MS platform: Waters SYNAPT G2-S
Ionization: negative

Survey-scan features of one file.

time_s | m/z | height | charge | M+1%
940 | 807.603 | 1.0e3 | 1 | 63
940 | 758.615 | 8.7e2 | 1 | 69
940 | 701.589 | 6.9e2 | 1 | 56
940 | 726.596 | 4.8e2 | - | -
940 | 744.600 | 4.8e2 | - | -
940 | 722.641 | 4.4e2 | - | -
940 | 179.042 | 3.8e2 | - | -
940 | 187.049 | 3.6e2 | - | -
943 | 798.651 | 1.3e3 | - | -
943 | 753.617 | 1.1e3 | - | -
943 | 821.616 | 9.0e2 | 1 | 61
943 | 736.623 | 7.7e2 | 1 | 69
943 | 728.596 | 4.4e2 | - | -
946 | 949.588 | 6.9e2 | - | -
946 | 954.566 | 6.0e2 | 1 | 82
946 | 195.144 | 4.7e2 | - | -
946 | 866.515 | 4.3e2 | - | -
949 | 738.638 | 1.6e3 | 1 | 50
949 | 264.159 | 1.0e3 | - | -
949 | 179.077 | 5.6e2 | - | -
949 | 820.668 | 5.2e2 | - | -
949 | 313.232 | 5.0e2 | - | -
949 | 728.608 | 5.0e2 | - | -
949 | 292.981 | 3.9e2 | - | -
949 | 276.959 | 3.5e2 | - | -
949 | 93.057 | 3.3e2 | - | -
952 | 782.656 | 1.5e3 | - | -
952 | 715.603 | 7.0e2 | 1 | 65
952 | 808.671 | 6.8e2 | - | -
952 | 237.110 | 5.4e2 | - | -
952 | 802.637 | 5.4e2 | - | -
952 | 759.558 | 4.9e2 | 1 | 77
952 | 378.904 | 3.8e2 | - | -
952 | 837.546 | 3.7e2 | - | -
952 | 716.422 | 3.6e2 | - | -
955 | 812.664 | 1.6e3 | 1 | 65
955 | 750.636 | 1.5e3 | - | -
955 | 835.631 | 5.4e2 | 1 | 77
955 | 772.629 | 5.1e2 | - | -
955 | 1101.767 | 4.8e2 | 1 | 92
